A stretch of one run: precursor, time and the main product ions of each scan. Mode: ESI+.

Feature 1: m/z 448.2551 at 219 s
431.226[100]|318.134[37]|430.332[35]|
413.216[34]|169.048[23]|97.062[16]|
115.066[16]|99.081[16]|403.305[16]|
123.153[14]|113.008[14]|429.321[12]|
157.114[12]|371.192[12]|385.263[11]|
109.130[11]|141.109[10]|187.109[9]|
204.091[9]|381.234[9]|397.214[7]|
155.013[7]|301.145[7]|111.061[7]|
412.468[7]|125.057[7]|101.112[6]|
392.047[6]

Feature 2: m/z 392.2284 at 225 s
375.113[100]|374.132[74]|157.033[37]|
113.073[32]|99.076[29]|357.151[27]|
97.031[19]|262.153[14]|356.358[14]|
332.223[13]|329.091[12]|111.103[11]|
115.043[11]|171.043[9]|125.005[9]|
123.044[9]|169.201[8]|141.038[8]|
149.037[8]|315.258[8]|101.098[8]|
346.262[7]|153.063[7]|341.199[7]|
109.080[7]|127.000[7]|347.209[6]|
331.156[6]

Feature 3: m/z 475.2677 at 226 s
459.321[100]|458.497[25]|441.351[21]|
346.264[12]|399.345[9]|457.429[9]|
413.289[7]|113.082[7]|416.334[7]|
157.105[6]|123.120[6]|401.256[6]|
431.207[5]|99.043[4]|171.168[4]|
440.497[4]|153.119[4]|137.122[3]|
232.236[3]|425.241[3]|181.138[3]|
169.176[3]|409.361[3]|381.361[3]|
271.164[3]|155.116[3]|109.086[2]|
183.140[2]

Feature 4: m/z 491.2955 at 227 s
491.289[100]|474.390[73]|475.282[62]|
457.069[26]|432.254[23]|362.238[22]|
123.161[13]|157.100[12]|113.066[11]|
473.431[10]|111.049[8]|404.287[8]|
417.114[7]|415.301[7]|287.270[7]|
169.084[6]|319.169[6]|447.337[6]|
429.341[5]|483.797[5]|304.147[5]|
418.273[5]|433.318[5]|439.359[5]|
425.308[5]|115.044[5]|441.390[4]|
137.096[4]

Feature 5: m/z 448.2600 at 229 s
431.198[100]|430.396[42]|318.237[34]|
413.213[29]|169.153[22]|392.176[20]|
403.316[17]|113.029[16]|123.016[15]|
385.276[14]|115.065[14]|99.083[14]|
371.273[13]|157.092[13]|429.439[12]|
109.114[11]|141.128[9]|381.277[8]|
412.398[8]|111.083[8]|204.158[7]|
101.079[7]|165.199[6]|227.156[6]|
388.206[6]|243.147[6]|367.112[6]|
121.155[6]

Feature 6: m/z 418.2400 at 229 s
401.242[100]|383.181[31]|373.071[21]|
341.210[16]|157.074[12]|355.171[12]|
99.024[12]|123.093[10]|358.167[7]|
169.121[6]|115.141[5]|382.427[5]|
113.144[5]|171.212[5]|153.202[4]|
109.090[4]|111.054[4]|183.097[4]|
141.160[4]|367.271[4]|288.179[3]|
137.128[3]|155.186[3]|167.211[3]|
337.339[3]|311.176[3]|365.183[3]|
101.094[3]

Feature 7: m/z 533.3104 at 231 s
515.364[100]|524.900[75]|473.167[70]|
516.335[58]|498.350[52]|403.082[34]|
488.360[30]|445.266[23]|456.220[20]|
497.290[20]|514.513[19]|487.326[19]|
459.244[19]|419.310[17]|475.366[17]|
318.298[16]|413.101[15]|433.317[15]|
343.307[14]|489.346[11]|435.020[10]|
360.146[10]|289.196[9]|501.310[9]|
195.160[9]|457.316[8]|269.198[8]|
255.191[8]

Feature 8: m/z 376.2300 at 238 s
359.071[100]|157.064[38]|99.061[36]|
341.111[34]|169.098[9]|97.072[9]|
299.116[8]|331.303[8]|113.045[8]|
313.236[7]|123.083[6]|246.172[6]|
111.030[6]|115.089[6]|316.190[4]|
109.036[4]|141.039[4]|101.137[4]|
301.246[4]|171.155[4]|125.078[3]|
320.121[3]|359.804[3]|319.095[3]|
127.111[3]|215.125[3]|271.265[3]|
155.090[2]

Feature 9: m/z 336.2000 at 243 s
318.178[100]|319.134[56]|248.176[20]|
222.183[16]|301.190[15]|115.065[15]|
123.167[13]|290.221[12]|300.179[12]|
97.130[11]|273.139[11]|277.173[11]|
294.284[10]|276.264[9]|157.093[9]|
224.142[9]|278.211[9]|113.119[7]|
111.112[7]|138.174[6]|101.078[6]|
291.052[6]|95.105[5]|141.171[5]|
139.144[5]|164.205[5]|245.207[5]|
173.077[5]

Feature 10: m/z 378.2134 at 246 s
361.198[100]|99.111[94]|157.067[74]|
360.346[67]|115.077[66]|97.078[58]|
113.086[58]|141.166[55]|123.144[53]|
248.206[49]|343.192[47]|101.118[40]|
111.061[36]|142.083[24]|95.132[21]|
109.013[20]|155.173[19]|137.111[18]|
342.190[18]|131.158[17]|159.154[16]|
318.270[16]|231.203[15]|171.183[15]|
332.762[15]|327.243[14]|183.210[11]|
125.119[11]

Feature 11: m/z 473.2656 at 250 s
455.278[100]|456.213[59]|343.212[18]|
415.220[17]|413.322[16]|385.215[16]|
437.303[15]|427.339[15]|438.302[14]|
409.174[11]|454.425[11]|123.052[10]|
375.108[9]|230.224[8]|341.222[8]|
283.126[8]|195.163[8]|311.274[8]|
269.188[8]|253.259[7]|417.427[7]|
429.066[6]|267.160[6]|137.057[6]|
211.136[6]|410.217[6]|397.344[6]|
255.207[6]

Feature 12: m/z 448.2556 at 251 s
392.085[100]|431.216[53]|318.161[21]|
430.350[17]|413.184[15]|169.085[12]|
429.488[9]|157.074[8]|99.009[8]|
391.121[8]|123.079[8]|109.024[7]|
115.082[7]|97.052[7]|371.254[6]|
204.112[6]|141.066[6]|113.067[5]|
397.199[4]|125.096[4]|187.128[4]|
111.101[4]|101.044[4]|229.041[3]|
403.201[3]|127.103[3]|373.146[3]|
171.102[3]

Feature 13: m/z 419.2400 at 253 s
245.094[100]|123.081[95]|99.044[90]|
109.102[64]|97.065[63]|123.042[62]|
359.170[61]|351.140[60]|291.909[59]|
111.043[54]|90.058[53]|204.783[52]|
374.208[50]|95.051[47]|168.104[47]|
138.950[46]|248.829[46]|97.952[41]|
108.907[38]

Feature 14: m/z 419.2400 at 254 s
401.311[100]|402.225[57]|359.201[20]|
383.207[19]|301.170[16]|373.095[12]|
123.116[12]|361.117[12]|375.256[11]|
384.291[11]|305.139[10]|289.229[7]|
275.166[7]|331.384[7]|245.222[7]|
99.101[7]|151.115[6]|342.266[6]|
157.075[6]|293.178[6]|280.798[5]|
265.245[5]|179.195[5]|235.255[5]|
291.224[5]|337.283[5]|271.306[5]|
363.188[5]

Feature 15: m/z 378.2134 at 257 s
360.239[100]|361.141[99]|99.027[86]|
115.090[61]|157.082[58]|97.056[55]|
113.003[43]|111.096[34]|123.049[34]|
248.172[32]|343.221[31]|141.113[26]|
139.051[18]|159.060[15]|155.025[14]|
369.804[14]|137.085[14]|95.027[13]|
318.174[12]|125.121[12]|142.182[12]|
227.138[12]|191.165[11]|359.301[11]|
247.248[11]|332.246[10]|317.180[10]|
171.112[10]

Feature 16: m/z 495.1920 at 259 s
439.170[100]|369.222[11]|195.053[3]|
477.298[3]

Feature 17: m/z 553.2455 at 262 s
495.192[100]|123.042[64]|439.129[49]|
209.079[37]|137.058[34]|237.111[30]|
309.133[27]|193.085[26]|553.251[26]|
181.084[22]|223.095[22]|251.127[21]|
195.100[19]|309.168[19]|325.163[18]|
251.090[17]|267.121[17]|195.043[17]|
97.065[16]|295.153[16]|293.137[16]|
323.149[16]|365.163[15]|369.186[14]|
99.044[14]|423.208[14]|221.116[13]|
179.068[12]

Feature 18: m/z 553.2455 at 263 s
495.189[100]|535.346[20]|423.210[10]|
493.286[9]|465.365[6]|323.248[5]|
309.181[5]|534.628[5]|439.261[4]|
365.213[4]|507.437[4]|251.053[4]|
351.250[4]|479.342[3]|307.286[3]|
237.170[3]|367.158[3]|437.189[3]|
267.081[3]|339.131[3]|295.151[3]|
381.280[3]|517.507[3]|353.205[3]|
321.218[3]|379.240[3]|337.153[3]|
281.194[3]

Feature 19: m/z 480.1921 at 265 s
463.194[100]|424.152[16]|462.458[13]|
423.153[6]|461.294[6]|419.248[3]|
179.092[3]|445.204[2]|420.316[2]|
391.365[2]

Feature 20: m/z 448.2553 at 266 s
392.123[100]|431.268[86]|430.523[61]|
318.220[40]|169.050[31]|413.219[30]|
391.153[24]|429.462[18]|157.059[17]|
115.073[14]|99.050[14]|113.059[13]|
123.122[13]|403.272[13]|97.072[13]|
371.301[12]|141.067[11]|109.019[10]|
385.148[9]|111.107[8]|204.104[8]|
187.115[8]|388.290[8]|397.252[7]|
412.368[7]|101.044[7]|402.473[7]|
153.006[6]

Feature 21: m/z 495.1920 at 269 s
439.170[100]|369.221[11]|195.072[3]

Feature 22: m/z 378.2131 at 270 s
360.268[100]|361.162[89]|99.062[65]|
157.151[54]|97.045[46]|115.079[46]|
141.102[31]|343.169[27]|113.151[27]|
318.124[26]|101.093[25]|248.248[24]|
359.433[17]|231.261[15]|155.135[14]|
109.084[13]|139.088[13]|121.116[12]|
125.035[11]|142.134[10]|327.250[10]|
137.150[10]|320.335[9]|151.112[9]|
159.123[9]|342.199[8]|195.137[8]|
350.310[8]

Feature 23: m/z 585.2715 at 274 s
527.183[100]|299.118[13]|567.385[9]|
525.233[5]|455.159[5]|568.337[4]|
497.223[3]|253.149[2]|339.209[2]

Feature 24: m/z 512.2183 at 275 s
495.263[100]|494.380[20]|454.335[8]|
503.232[8]|493.351[6]|453.406[6]|
477.233[6]|467.439[5]|435.380[4]|
423.231[4]|381.185[4]|451.520[3]|
452.237[3]|424.358[3]|382.115[3]|
449.286[3]|267.187[3]|476.277[3]|
436.422[3]|268.106[3]|184.178[2]|
181.055[2]|503.902[2]

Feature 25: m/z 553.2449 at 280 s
495.229[100]|535.368[15]|493.286[10]|
423.302[7]|534.561[6]|309.181[4]|
465.329[4]|365.270[4]|307.172[4]|
463.411[3]|507.301[3]|323.143[3]|
237.185[3]|281.153[2]|536.359[2]|
265.145[2]|421.025[2]|367.313[2]|
251.169[2]|509.350[2]|439.252[2]

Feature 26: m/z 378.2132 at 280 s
361.183[100]|360.312[98]|99.069[47]|
97.031[43]|113.048[41]|157.043[40]|
141.146[30]|101.137[30]|123.120[29]|
248.126[27]|137.069[23]|111.056[21]|
343.119[20]|318.177[19]|95.117[15]|
359.350[14]|171.176[14]|290.260[11]|
142.101[11]|257.019[11]|342.343[11]|
231.078[10]|315.257[10]|131.068[9]|
155.138[9]|125.096[9]|93.118[9]|
301.276[8]

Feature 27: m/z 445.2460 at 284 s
427.322[100]|123.042[69]|313.162[62]|
385.313[46]|409.312[40]|181.084[37]|
255.124[35]|137.096[33]|253.140[31]|
325.278[30]|195.097[29]|133.085[27]|
343.669[26]|220.953[25]|189.129[25]|
111.083[24]

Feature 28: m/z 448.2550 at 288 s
431.325[100]|430.360[46]|318.195[35]|
413.303[34]|169.045[30]|391.143[26]|
392.191[25]|123.078[21]|429.371[20]|
99.091[19]|403.218[18]|113.119[17]|
115.121[15]|354.269[14]|97.126[13]|
157.073[12]|141.069[12]|109.135[11]|
204.056[10]|301.140[9]|371.283[9]|
388.296[9]|353.230[9]|111.085[8]|
381.318[8]|385.324[8]|155.200[8]|
139.154[7]

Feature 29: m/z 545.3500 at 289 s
527.432[100]|528.315[77]|485.101[45]|
487.336[44]|526.746[41]|510.414[38]|
415.193[37]|457.215[34]|509.457[22]|
469.349[22]|468.332[19]|447.141[18]|
501.262[17]|441.021[16]|327.363[16]|
471.182[15]|413.279[15]|255.271[15]|
385.167[13]|383.246[13]|455.213[12]|
355.275[12]|209.159[12]|253.118[11]|
345.174[11]|323.192[11]|482.212[11]|
486.239[10]

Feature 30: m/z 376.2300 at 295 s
359.144[100]|157.071[58]|341.180[48]|
99.055[42]|320.099[33]|358.323[29]|
319.088[19]|151.085[14]|97.056[12]|
123.141[10]|112.970[10]|115.113[9]|
299.221[9]|357.431[8]|111.103[7]|
171.128[6]|313.189[6]|246.210[6]|
169.119[6]|331.235[6]|109.022[6]|
141.149[6]|155.117[5]|215.074[5]|
101.088[5]|317.196[5]|139.118[4]|
340.274[4]

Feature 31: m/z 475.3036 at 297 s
459.293[100]|458.369[19]|441.271[18]|
346.212[13]|123.081[10]|399.252[7]|
457.368[7]|113.016[7]|157.130[7]|
416.246[6]|413.204[6]|169.165[4]|
111.123[4]|171.130[4]|420.261[4]|
425.272[4]|431.320[4]|99.110[4]|
401.264[3]|303.180[3]|153.174[3]|
139.006[3]|329.340[3]|232.265[3]|
141.089[3]|181.088[3]|131.045[3]|
125.058[3]

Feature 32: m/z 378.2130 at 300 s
360.314[100]|361.165[94]|99.081[69]|
157.172[45]|97.130[39]|141.090[33]|
101.090[32]|113.079[29]|248.275[28]|
123.069[26]|111.122[23]|343.300[22]|
318.322[19]|290.302[15]|363.263[13]|
137.181[13]|191.212[11]|181.167[11]|
304.286[10]|311.298[9]|170.859[9]|
131.123[9]|151.101[9]|125.057[8]|
315.327[8]|332.199[8]|152.011[8]|
85.060[7]

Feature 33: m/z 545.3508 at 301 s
96.081[100]|97.084[27]|123.042[6]|
545.350[6]|137.057[4]|394.092[3]|
267.120[3]|183.064[3]|426.418[3]|
489.116[3]|430.309[3]|179.073[3]|
101.060[2]|395.331[2]|325.197[2]|
369.851[2]|450.516[2]|427.730[2]|
441.687[2]|139.078[2]|109.992[2]|
540.898[2]|311.141[2]|167.120[2]|
423.376[2]|465.408[2]

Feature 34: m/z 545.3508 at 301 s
527.189[100]|528.249[62]|510.358[33]|
485.190[29]|487.311[26]|415.302[25]|
468.435[20]|450.218[18]|501.446[14]|
509.342[12]|469.277[12]|457.258[12]|
393.107[12]|355.199[12]|471.285[11]|
283.202[11]|446.966[11]|181.122[10]|
486.252[10]|500.401[9]|499.330[9]|
253.157[9]|341.138[8]|394.133[8]|
169.155[8]|255.194[8]|515.183[8]|
373.257[8]

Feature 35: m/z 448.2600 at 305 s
431.211[100]|430.352[45]|318.198[34]|
413.240[28]|393.106[25]|169.136[22]|
403.345[19]|429.368[18]|355.669[16]|
123.135[16]|115.083[14]|113.057[14]|
99.024[13]|157.058[12]|371.195[12]|
97.135[11]|109.063[11]|141.089[9]|
101.059[8]|388.350[8]|402.424[8]|
412.348[7]|411.471[7]|385.200[7]|
187.216[7]|204.187[7]|111.110[6]|
125.145[5]

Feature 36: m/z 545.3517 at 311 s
545.344[100]|527.366[75]|528.343[45]|
510.258[18]|509.471[16]|485.173[15]|
468.424[13]|526.492[13]|415.263[12]|
457.230[10]|487.346[10]|469.307[9]|
311.215[9]|482.234[8]|303.281[8]|
446.980[7]|536.466[7]|486.322[6]|
441.176[6]|369.225[6]|499.352[6]|
325.257[6]|371.296[6]|393.240[5]|
197.102[5]|501.427[5]|357.273[5]|
445.029[5]

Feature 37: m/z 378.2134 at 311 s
361.249[100]|360.159[88]|99.066[72]|
157.140[50]|248.203[48]|115.145[47]|
113.069[40]|123.142[34]|111.133[31]|
343.251[25]|101.064[25]|159.039[23]|
142.149[23]|155.152[15]|139.117[14]|
318.161[14]|327.231[13]|109.150[12]|
290.228[12]|171.146[12]|137.140[12]|
247.253[11]|151.158[11]|195.159[11]|
315.333[11]|181.142[10]|311.258[10]|
192.231[9]

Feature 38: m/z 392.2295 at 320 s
375.198[100]|374.318[94]|157.106[31]|
99.042[31]|113.024[30]|357.301[29]|
373.404[15]|149.122[14]|123.124[13]|
127.047[13]|329.288[13]|332.152[13]|
115.132[12]|141.062[12]|333.202[11]|
279.188[11]|111.068[10]|262.217[9]|
153.094[9]|341.169[8]|167.193[8]|
101.069[8]|95.121[8]|139.135[8]|
125.150[8]|346.295[7]|137.151[7]|
280.191[7]

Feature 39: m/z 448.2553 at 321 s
431.266[100]|430.379[67]|403.133[40]|
413.215[34]|318.186[32]|429.336[28]|
169.061[21]|99.028[16]|157.140[16]|
97.073[15]|123.075[15]|412.495[14]|
113.121[13]|109.077[13]|371.354[13]|
141.132[10]|411.439[10]|204.171[10]|
127.110[10]|139.009[8]|125.114[8]|
385.325[8]|111.140[7]|439.684[7]|
187.171[7]|137.123[6]|101.141[6]|
290.205[6]

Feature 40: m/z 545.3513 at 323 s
545.358[100]|536.263[81]|527.399[52]|
419.220[40]|528.425[35]|537.069[28]|
526.704[16]|457.241[16]|487.385[14]|
510.477[14]|359.211[12]|478.433[12]|
509.344[12]|245.090[12]|485.346[10]|
499.336[10]|500.334[9]|469.350[8]|
489.159[8]|498.656[7]|413.296[7]|
343.286[6]|501.386[6]|377.062[6]|
468.406[5]|451.221[5]|387.458[5]|
415.408[5]

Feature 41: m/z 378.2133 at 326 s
360.220[100]|361.137[67]|99.036[62]|
157.135[56]|248.230[48]|141.092[46]|
115.072[43]|113.058[30]|111.108[27]|
359.387[26]|101.139[25]|343.259[22]|
123.142[21]|262.250[21]|318.028[21]|
332.275[19]|95.075[19]|290.239[17]|
142.140[13]|85.042[12]|137.058[12]|
109.114[11]|322.220[10]|320.383[9]|
321.230[9]|256.912[8]|155.153[8]|
154.079[8]

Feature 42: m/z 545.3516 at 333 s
273.263[100]|272.259[60]|274.265[44]|
169.087[9]|184.872[7]|466.156[7]|
139.981[7]|208.141[7]|143.996[7]|
266.239[7]|199.115[7]|315.121[6]|
461.899[6]

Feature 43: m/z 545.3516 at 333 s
273.238[100]|272.249[89]|527.345[27]|
545.354[23]|274.311[16]|528.401[12]|
485.168[7]|510.378[7]|526.410[5]|
415.235[4]|441.325[4]|457.222[4]|
487.212[4]|468.351[3]|509.566[3]|
501.423[3]|413.293[2]|499.265[2]|
458.731[2]|255.153[2]|354.992[2]|
283.228[2]|253.069[2]

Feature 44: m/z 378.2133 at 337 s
360.332[100]|361.197[85]|378.213[73]|
157.081[50]|99.059[44]|115.132[43]|
248.174[41]|123.159[31]|97.062[30]|
111.096[26]|112.972[26]|101.071[21]|
141.167[19]|318.179[16]|137.082[14]|
159.157[13]|109.123[11]|322.070[11]|
343.198[10]|139.095[9]|311.296[9]|
290.249[9]|117.088[9]|289.296[8]|
183.203[8]|171.209[8]|85.114[8]|
327.215[7]

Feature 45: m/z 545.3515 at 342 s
527.372[100]|273.170[85]|272.275[58]|
528.267[45]|487.341[22]|526.426[17]|
536.473[16]|510.425[15]|509.486[15]|
447.203[11]|471.386[10]|213.118[9]|
501.071[9]|499.965[9]|403.148[9]|
415.302[9]|424.457[9]|357.301[9]|
397.222[9]|387.133[8]|413.323[8]|
274.260[8]|324.352[8]|513.335[8]|
444.754[8]|355.292[8]|269.225[8]|
321.328[8]

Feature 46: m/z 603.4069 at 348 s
545.325[100]|491.272[24]|321.217[15]|
277.189[13]|515.357[9]|559.470[8]|
177.124[5]|133.116[4]|265.064[4]|
279.116[4]|299.139[3]|585.389[3]|
221.062[3]|309.151[3]|235.062[2]|
303.218[2]|255.126[2]|409.283[2]|
367.274[2]

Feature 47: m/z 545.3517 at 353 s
527.500[100]|528.481[86]|526.684[76]|
485.291[49]|487.288[45]|510.472[43]|
415.222[33]|469.465[29]|513.445[26]|
341.412[20]|299.030[20]|411.441[19]|
457.348[19]|481.430[18]|385.316[18]|
253.172[17]|211.226[16]|414.401[16]|
509.539[16]|441.257[15]|266.981[15]|
229.237[15]|375.317[15]|227.007[15]|
179.157[14]|285.291[14]|169.163[14]|
500.377[14]

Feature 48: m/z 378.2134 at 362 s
360.282[100]|361.138[96]|157.104[69]|
98.989[61]|97.070[53]|115.094[51]|
113.042[37]|248.110[37]|318.199[32]|
101.074[31]|123.154[27]|141.135[25]|
343.239[24]|320.397[22]|342.319[20]|
322.156[18]|359.320[18]|290.208[18]|
321.261[17]|111.075[16]|139.104[15]|
95.053[14]|311.248[13]|171.159[12]|
315.209[11]|303.211[11]|350.274[10]|
333.401[10]

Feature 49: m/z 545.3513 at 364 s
527.409[100]|526.351[59]|528.471[36]|
501.426[24]|343.191[22]|269.200[20]|
457.351[19]|319.263[18]|429.376[17]|
195.034[16]|510.203[14]|385.235[14]|
327.204[13]|499.535[13]|185.175[12]|
297.229[12]|255.258[11]|447.238[11]|
536.805[11]|355.260[11]|405.327[9]|
395.182[9]|205.092[9]|265.183[8]|
291.294[8]|251.119[8]|450.443[8]|
394.128[8]

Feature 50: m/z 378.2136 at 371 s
360.290[100]|361.261[81]|99.011[57]|
248.231[48]|97.085[43]|157.120[35]|
115.131[35]|113.033[34]|141.047[34]|
111.071[25]|343.327[22]|101.033[20]|
155.067[20]|318.165[19]|359.329[18]|
142.107[17]|95.121[16]|289.193[15]|
109.137[14]|332.257[13]|315.318[11]|
319.386[11]|153.108[11]|125.149[10]|
139.138[10]|262.150[10]|322.200[10]|
131.123[10]

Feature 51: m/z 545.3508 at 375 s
527.372[100]|528.318[67]|526.660[25]|
485.265[23]|510.284[21]|184.183[20]|
487.242[20]|415.214[18]|509.379[17]|
357.189[9]|297.265[8]|445.238[8]|
285.236[8]|484.274[8]|457.251[7]|
431.137[7]|269.245[7]|255.154[7]|
501.346[6]|355.023[6]|185.217[6]|
345.280[6]|225.104[6]|471.272[6]|
513.353[5]|399.210[5]|363.217[5]|
413.190[5]

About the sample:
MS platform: LTQ Velos ETD
Method: LC-MS/MS lipidomics, positive mode
Run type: pooled QC
Project: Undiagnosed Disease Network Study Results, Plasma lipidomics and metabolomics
